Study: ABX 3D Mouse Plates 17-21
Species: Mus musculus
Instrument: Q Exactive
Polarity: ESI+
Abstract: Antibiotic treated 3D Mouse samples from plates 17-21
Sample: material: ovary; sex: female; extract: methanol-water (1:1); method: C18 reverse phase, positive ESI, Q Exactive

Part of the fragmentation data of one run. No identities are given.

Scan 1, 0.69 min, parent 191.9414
135.0439:100 58.0655:28 188.9248:21 170.9134:10 107.0493:3 111.9679:2 149.0597:2 145.1854:2

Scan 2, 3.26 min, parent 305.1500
159.0839:100 287.1429:37 127.1116:25 162.0221:23 76.0217:23 179.0486:21 89.0055:4 109.1011:4 144.0116:4 76.0635:4 67.0547:4 116.0165:4 283.8138:4 200.7808:3 85.8889:3

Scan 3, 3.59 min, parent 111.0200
88.0043:100 70.9582:81 97.0096:45 69.9343:33 88.9684:27 70.9421:25 89.0020:23 87.0041:21 55.9349:10 88.9524:10 98.0073:6 55.0547:5 72.9374:3 78.9992:3 83.0494:2

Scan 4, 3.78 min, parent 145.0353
122.0192:100 121.9662:39 62.9294:10 84.9598:10 97.0077:8 120.9650:5 103.9554:5 104.0089:3 117.0702:3 78.9972:3 122.9645:3 126.9556:2

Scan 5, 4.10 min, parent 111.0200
88.0043:100 70.9582:60 97.0096:38 69.9343:23 88.9685:22 87.0041:21 70.9421:20 89.0019:15 88.9525:9 55.9349:8 98.0075:7 83.0493:6 68.9629:4 55.0547:4 78.9990:2

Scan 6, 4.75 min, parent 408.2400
408.2419:100 129.0544:31 339.1235:16 55.0182:15 403.2518:13 109.1019:13 244.7449:13 228.7522:12 258.8788:12

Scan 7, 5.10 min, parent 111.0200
87.0041:100 88.0042:96 70.9581:37 97.0095:34 70.9420:31 77.9989:17 89.0019:15 88.9683:12 88.9525:11 69.9343:10 96.0091:6 72.9372:6 55.9348:5 98.0070:5 90.9476:4 55.0547:3

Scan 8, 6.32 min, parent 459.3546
459.3547:100 417.2371:30 176.9921:7 186.0362:4 443.9649:4 216.7891:3 146.9823:3 153.1583:3 141.9724:3 77.0058:3 50.0788:3

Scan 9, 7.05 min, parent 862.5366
184.0733:100 185.0768:16 86.0965:15 323.1981:4 122.0353:4 385.6953:4 79.9000:4 110.1337:4 92.1088:3 57.0750:3

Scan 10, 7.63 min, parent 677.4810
184.0734:100 677.4805:43 86.0965:11 117.9693:6 72.0947:5 77.9189:5

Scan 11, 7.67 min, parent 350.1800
309.1504:100 327.1614:91 307.1349:52 305.1196:11 308.1407:8 72.9374:7 55.9348:6 282.3259:5

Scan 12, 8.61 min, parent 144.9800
121.9662:100 62.9295:20 103.9555:12 144.9822:4 120.9649:3

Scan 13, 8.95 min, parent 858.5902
184.0729:100 86.0964:33 146.9817:24 685.7667:6 552.3843:6 379.9278:5 97.1285:5 738.6345:5 604.9044:5 63.8948:4 452.7515:4

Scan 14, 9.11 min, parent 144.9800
121.9660:100 62.9294:21 103.9554:12 144.9820:5 120.9648:3

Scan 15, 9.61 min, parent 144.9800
121.9660:100 62.9294:21 103.9554:11 144.9819:4

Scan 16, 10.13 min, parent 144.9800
121.9660:100 62.9294:18 103.9555:10 144.9819:5

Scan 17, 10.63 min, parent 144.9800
121.9660:100 62.9294:21 103.9554:11 144.9819:4

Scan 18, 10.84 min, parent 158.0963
158.0963:100 90.9765:23 102.0916:7 153.8358:5 116.0984:4 63.8840:4 100.9057:4 55.9149:3 53.9955:3

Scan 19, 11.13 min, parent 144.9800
121.9660:100 62.9294:22 103.9554:11 144.9818:5
